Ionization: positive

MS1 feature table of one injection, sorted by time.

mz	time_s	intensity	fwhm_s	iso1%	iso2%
143.960	192	1.1e1	5	-	-
166.081	192	7.1e0	4	-	-
193.095	192	3.0e0	3	-	-
274.174	192	2.0e0	6	-	-
581.143	192	3.0e0	4	-	-
483.044	193	3.8e1	3	-	-
307.172	193	3.8e1	4	-	-
102.032	193	4.1e0	5	-	-
186.958	194	3.1e1	5	-	-
353.089	194	2.5e1	3	-	-
171.991	194	9.1e0	2	-	-
295.171	194	9.1e0	4	-	-
142.971	194	5.1e0	3	-	-
115.962	195	8.6e0	5	-	-
116.981	195	3.0e0	4	-	-
273.169	196	2.0e0	5	-	-
114.972	197	9.8e0	4	-	-
389.244	197	8.7e0	3	-	-
140.996	197	3.0e0	7	-	-
374.223	197	1.9e1	3	-	-
117.936	197	1.2e1	9	-	-
208.949	197	8.8e0	5	-	-
100.011	198	4.1e0	2	-	-
402.224	198	3.0e0	5	-	-
409.199	198	3.0e0	3	-	-
145.931	199	1.3e1	17	-	-
112.968	199	5.1e0	5	-	-
205.086	200	8.1e0	4	-	-
110.020	201	1.0e1	13	-	-
111.518	201	5.4e0	13	-	-
124.962	201	4.1e0	5	-	-
628.243	201	2.0e0	4	-	-
158.002	201	1.7e1	10	-	-
115.965	201	1.1e1	6	-	-
143.962	201	9.6e0	3	-	-
459.073	201	2.0e0	7	-	-
581.154	202	1.9e1	3	-	-
145.924	202	9.1e0	6	-	-
202.950	202	7.1e0	6	-	-
114.970	203	1.5e1	9	-	-
551.913	204	2.1e1	2	-	-
182.972	204	1.0e1	6	-	-
186.959	204	3.2e1	7	-	-
210.936	204	3.0e0	3	-	-
147.967	205	3.0e0	3	-	-
111.987	205	1.5e1	7	-	-
147.046	207	1.7e1	4	-	-
300.191	207	7.1e0	2	-	-
141.961	208	3.8e1	8	-	-
186.957	208	3.3e1	6	-	-
265.150	209	6.1e0	4	-	-
128.034	209	4.1e0	4	-	-
117.941	209	7.9e0	7	-	-
100.508	210	7.1e0	3	-	-
102.014	210	5.6e0	6	-	-
612.145	211	1.2e1	6	-	-
112.958	211	7.1e0	6	-	-
131.068	211	5.1e0	3	-	-
534.224	211	3.0e0	4	-	-
125.967	211	3.0e0	4	-	-
114.973	211	2.0e1	4	-	-
176.984	211	3.0e0	3	-	-
110.016	212	1.4e1	6	-	-
169.977	212	1.2e1	2	-	-
156.960	212	1.0e1	3	-	-
126.964	212	7.1e0	5	-	-
853.174	212	3.0e0	2	-	-
332.040	213	5.1e0	3	-	-
186.954	214	3.6e1	4	-	-
112.017	214	1.4e1	13	-	-
295.133	215	3.8e1	3	-	-
634.064	216	3.8e1	2	-	-
436.182	216	2.0e1	3	-	-
147.054	216	5.6e0	4	-	-
614.126	216	3.4e1	3	-	-
310.052	216	4.1e0	5	-	-
680.054	217	1.3e1	5	-	-
143.964	217	8.1e0	3	-	-
692.063	217	5.1e0	3	-	-
141.960	217	3.0e1	8	-	-
111.516	217	5.1e0	4	-	-
437.190	218	9.1e0	5	-	-
115.966	218	1.3e1	8	-	-
145.931	219	1.4e1	15	-	-
124.952	219	3.0e0	3	-	-
110.020	219	9.0e0	4	-	-
469.051	219	7.1e0	4	-	-
130.006	220	1.2e1	6	-	-
186.957	220	3.1e1	5	-	-
114.972	220	1.3e1	7	-	-
147.043	221	1.9e1	4	-	-
137.989	221	3.9e0	4	-	-
100.508	222	9.1e0	6	-	-
102.010	222	9.1e0	6	-	-
652.140	222	6.1e0	3	-	-
402.155	223	8.1e0	3	-	-
457.102	223	7.1e0	6	-	-
154.994	224	1.0e1	3	-	-
112.962	224	8.1e0	9	-	-
182.966	224	7.1e0	6	-	-
114.071	224	4.1e0	7	-	-
727.195	224	2.7e1	3	-	-
114.969	224	1.5e1	4	-	-
114.977	225	8.5e0	6	-	-
111.019	225	3.7e1	23	-	-
141.960	225	3.7e1	7	-	-
186.958	226	3.6e1	4	-	-
1794.358	227	2.6e1	2	-	-
332.209	227	1.0e1	4	-	-
564.149	228	3.5e1	2	-	-
683.068	228	2.2e1	4	-	-
924.629	228	2.1e1	4	45	-
317.522	228	5.1e0	3	-	-
682.069	228	2.1e1	3	-	-
609.600	228	1.7e1	3	-	-
143.963	228	6.6e0	5	-	-
156.970	231	1.1e1	5	-	-
112.955	231	1.0e1	6	-	-
409.179	231	9.1e0	5	-	-
338.546	231	3.1e1	3	-	-
339.549	231	1.5e1	8	-	-
287.523	231	7.1e0	4	-	-
341.132	233	1.7e1	4	-	-
130.014	233	1.0e1	12	-	-
100.506	233	7.1e0	5	-	-
587.137	233	3.8e1	3	-	-
548.144	233	2.7e1	4	-	-
102.127	233	3.0e0	4	-	-
385.134	235	2.3e1	3	-	-
209.153	235	3.5e1	2	-	-
143.959	236	8.1e0	6	-	-
130.009	236	7.1e0	6	-	-
141.959	236	3.6e1	20	-	-
110.017	236	1.3e1	9	-	-
114.971	237	1.4e1	8	-	-
171.998	237	9.1e0	5	-	-
338.053	238	7.1e0	3	-	-
158.001	239	1.7e1	8	-	-
208.943	239	4.1e0	4	-	-
111.984	240	1.7e1	3	-	-
140.993	240	5.1e0	8	-	-
112.015	241	1.3e1	7	-	-
145.931	242	9.1e0	7	-	-
280.033	243	1.5e1	3	-	-
1748.389	243	3.5e1	4	-	-
452.236	243	3.4e1	3	-	-
659.094	243	3.0e1	2	-	-
330.549	243	2.9e1	2	-	-
728.212	245	1.9e1	4	-	-
1069.112	245	3.3e1	2	-	-
753.112	245	5.1e0	3	-	-
583.121	246	7.1e0	3	-	-
322.179	246	3.9e1	3	-	-
448.102	247	4.0e1	3	-	-
610.247	247	9.1e0	5	-	-
151.038	247	3.2e1	2	-	-
112.959	247	1.3e1	13	-	-
115.972	247	1.0e1	4	-	-
581.164	248	1.5e1	4	-	-
757.221	248	1.5e1	3	-	-
114.975	249	1.0e1	5	-	-
593.124	249	2.8e1	6	-	-
603.113	249	2.4e1	3	-	-
900.145	249	1.3e1	4	-	-
112.016	249	1.2e1	6	-	-
310.036	250	2.5e1	4	-	-
117.938	250	6.1e0	9	-	-
158.001	250	1.4e1	5	-	-
570.232	250	1.1e1	3	-	-
100.012	250	3.0e0	3	-	-
389.162	251	8.1e0	4	-	-
177.054	253	1.7e1	5	-	-
159.966	253	1.2e1	4	-	-
117.944	253	7.5e0	4	-	-
131.975	253	5.1e0	7	-	-
476.312	254	2.8e1	2	-	-
182.977	254	9.9e0	4	-	-
202.955	254	5.1e0	5	-	-
130.009	254	7.1e0	4	-	-
110.019	255	1.6e1	17	-	-
140.966	255	3.2e0	7	-	-
171.993	255	1.1e1	3	-	-
434.119	257	3.2e1	3	-	-
529.040	257	3.1e1	3	-	-
651.078	257	3.1e1	2	-	-
325.044	257	1.8e1	4	-	-
112.015	257	1.3e1	7	-	-
114.972	258	1.4e1	12	-	-
151.039	258	6.1e0	6	-	-
139.993	258	4.1e0	6	-	-
186.960	260	3.5e1	3	-	-
535.138	260	1.9e1	3	-	-
156.966	260	1.0e1	11	-	-
679.359	260	6.1e0	3	-	-
593.159	261	1.7e1	8	-	-
158.005	261	1.7e1	4	-	-
100.509	261	1.2e1	10	-	-
536.232	262	1.3e1	4	-	-
105.033	263	2.8e1	4	-	-
611.154	263	2.3e1	5	-	-
197.082	263	2.8e1	3	-	-
145.933	263	1.2e1	4	-	-
117.941	263	8.1e0	5	-	-
1381.350	264	8.1e0	3	-	-
842.140	265	2.0e1	3	-	-
219.102	265	3.2e1	4	-	-
433.107	265	5.1e0	5	-	-
339.074	266	1.0e1	3	-	-
143.960	266	9.1e0	5	-	-
186.958	267	3.8e1	5	-	-
111.987	267	1.4e1	4	-	-
131.976	267	6.1e0	7	-	-
557.113	267	6.1e0	3	-	-
112.015	268	2.0e1	7	-	-
611.157	268	2.9e1	8	-	-
115.965	268	1.1e1	4	-	-
804.427	268	5.1e0	3	-	-
579.167	269	2.7e1	5	-	-
169.976	269	1.9e1	9	-	-
110.017	269	1.3e1	5	-	-
112.962	269	1.5e1	9	-	-
772.217	269	1.4e1	4	-	-
111.518	270	6.1e0	5	-	-
737.070	270	2.5e1	6	-	-
111.983	270	1.7e1	8	-	-
686.195	271	1.6e1	4	-	-
514.897	271	1.3e1	3	-	-
682.133	271	3.0e1	4	-	-
114.973	271	1.4e1	8	-	-
339.080	271	1.2e1	5	-	-
141.961	272	3.7e1	14	-	-
158.003	272	2.0e1	6	-	-
171.990	272	1.1e1	7	-	-
147.050	273	1.3e1	3	-	-
117.933	273	7.3e0	5	-	-
496.210	274	2.4e1	4	-	-
112.020	274	1.4e1	6	-	-
130.006	274	1.2e1	10	-	-
117.961	274	6.2e0	2	-	-
303.882	274	5.1e0	4	-	-
788.195	276	2.2e1	4	-	-
596.173	276	1.7e1	4	-	-
143.954	276	8.6e0	4	-	-
154.997	276	1.2e1	4	-	-
100.510	276	9.1e0	10	-	-
143.966	277	7.1e0	6	-	-
347.170	277	3.4e1	3	-	-
111.986	278	1.8e1	3	-	-
110.019	278	1.5e1	13	-	-
521.201	279	3.5e1	3	43	-
115.968	279	1.7e1	5	-	-
609.176	280	1.5e1	7	-	-
165.055	281	3.0e1	3	17	-
114.972	282	1.1e1	4	-	-
117.964	283	6.2e0	3	-	-
111.981	285	1.9e1	5	-	-
159.965	285	1.7e1	11	-	-
184.979	285	6.1e0	4	-	-
223.993	285	3.0e0	4	-	-
111.516	286	6.1e0	9	-	-
139.025	286	5.1e0	6	-	-
139.984	286	8.3e0	6	-	-
115.961	288	1.1e1	4	-	-
578.165	289	1.6e1	10	-	-
111.985	289	1.9e1	6	-	-
169.978	289	1.3e1	6	-	-
102.015	289	7.1e0	9	-	-
156.968	290	9.1e0	4	-	-
1654.368	290	1.0e1	3	-	-
815.184	291	1.7e1	3	-	-
398.051	291	1.6e1	5	-	-
115.969	291	7.1e0	4	-	-
799.164	292	2.5e1	3	-	-
1565.355	292	2.3e1	4	-	-
812.153	292	1.1e1	2	-	-
839.646	292	8.1e0	3	-	-
900.109	292	5.1e0	4	-	-
1595.327	292	3.7e1	3	-	-
797.663	292	3.4e1	3	-	-
649.092	292	3.0e1	4	-	-
648.084	292	2.3e1	3	-	-
413.066	293	3.5e1	4	-	-
785.195	293	1.6e1	4	-	-
111.522	294	7.1e0	4	-	-
158.004	294	2.0e1	6	-	-
130.009	295	1.0e1	5	-	-
463.124	295	2.1e1	4	-	-
117.936	295	9.1e0	7	-	-
114.971	296	1.3e1	5	-	-
115.965	296	1.2e1	6	-	-
110.023	296	1.0e1	4	-	-
100.509	297	1.4e1	8	-	-
331.158	297	1.1e1	4	-	-
495.122	297	1.9e1	4	-	-
581.160	297	1.8e1	4	-	-
154.997	297	9.1e0	5	-	-
102.017	297	9.1e0	8	-	-
567.170	298	3.8e1	2	-	-
355.120	298	3.3e1	4	-	-
579.178	298	2.8e1	3	-	-
495.131	298	1.8e1	6	-	-
156.962	299	1.1e1	3	-	-
189.094	301	1.7e1	3	-	-
102.010	301	1.3e1	3	-	-
241.880	302	7.1e0	7	-	-
493.135	302	1.5e1	5	-	-
114.971	303	1.5e1	5	-	-
171.996	303	1.3e1	5	-	-
595.165	305	3.5e1	10	-	-
141.957	305	3.3e1	9	-	-
149.956	305	7.6e0	4	-	-
110.519	305	5.1e0	4	-	-
158.004	306	2.3e1	5	-	-
159.968	306	1.6e1	3	-	-
351.080	307	1.3e1	4	-	-
110.019	307	1.7e1	12	-	-
137.970	307	5.1e0	4	-	-
824.130	309	7.1e0	3	-	-
839.394	309	4.1e0	3	-	-
639.191	310	3.6e1	2	-	-
799.170	311	3.2e1	3	-	-
588.328	311	3.0e1	3	-	-
140.995	311	5.1e0	4	-	-
112.017	311	2.1e1	18	-	-
158.002	311	1.7e1	4	-	-
139.993	311	7.5e0	4	-	-
117.935	311	7.0e0	6	-	-
100.012	311	5.9e0	3	-	-
102.014	312	1.2e1	6	-	-
378.235	312	5.1e0	3	-	-
503.201	312	2.5e1	5	-	-
141.958	313	2.8e1	4	-	-
156.967	313	1.4e1	5	-	-
358.139	313	1.1e1	2	-	-
126.957	314	8.3e0	5	-	-
105.034	315	1.9e1	3	-	-
110.020	316	2.0e1	5	-	-
171.996	316	2.0e1	4	-	-
111.986	316	1.7e1	12	-	-
139.027	316	4.1e0	4	-	-
112.016	317	2.4e1	8	-	-
111.526	317	5.1e0	4	-	-
525.125	318	3.0e1	4	41	-
115.965	320	1.5e1	4	-	-
845.211	320	3.3e1	4	-	-
171.991	321	1.2e1	4	-	-
100.504	321	9.1e0	5	-	-
133.100	321	2.3e1	4	-	-
102.014	322	8.1e0	6	-	-
117.933	322	8.1e0	4	-	-
741.220	323	7.1e0	4	-	-
303.878	324	1.0e1	5	-	-
117.954	324	1.0e1	4	-	-
184.991	324	9.2e0	5	-	-
112.962	325	1.8e1	4	-	-
159.966	325	1.5e1	6	-	-
182.971	325	1.3e1	5	-	-
112.014	326	2.6e1	7	-	-
169.975	326	1.5e1	5	-	-
100.506	326	1.4e1	4	-	-
114.074	326	3.0e0	4	-	-
720.223	328	1.6e1	3	-	-
303.883	328	9.1e0	8	-	-
158.001	330	2.0e1	8	-	-
833.226	330	2.0e1	5	-	-
111.984	331	1.6e1	6	-	-
127.968	331	4.1e0	5	-	-
714.203	331	1.5e1	4	-	-
771.206	331	1.5e1	3	-	-
137.991	332	4.1e0	6	-	-
114.968	333	1.3e1	4	-	-
143.964	334	9.2e0	9	-	-
169.979	334	1.6e1	4	-	-
130.010	335	1.0e1	10	-	-
110.020	335	1.3e1	3	-	-
111.986	336	2.2e1	7	-	-
112.017	337	2.2e1	4	-	-
493.139	337	1.9e1	5	-	-
110.016	338	1.9e1	15	-	-
111.518	338	5.8e0	3	-	-
154.991	340	1.2e1	5	-	-
565.164	341	5.1e0	5	-	-
112.018	341	2.2e1	3	-	-
236.944	341	8.4e0	7	-	-
423.179	342	2.3e1	4	-	-
171.993	342	1.4e1	8	-	-
581.169	342	7.1e0	5	-	-
145.928	343	1.3e1	9	-	-
515.250	343	4.3e0	3	-	-
202.954	343	4.1e0	5	-	-
154.992	345	1.3e1	4	-	-
100.010	345	5.1e0	4	-	-
115.964	346	1.5e1	11	-	-
143.963	346	1.0e1	5	-	-
331.084	347	2.5e1	6	-	-
213.151	347	2.2e1	3	-	-
158.001	347	1.7e1	8	-	-
111.981	347	1.6e1	6	-	-
171.992	347	1.5e1	4	-	-
104.114	347	4.1e0	6	-	-
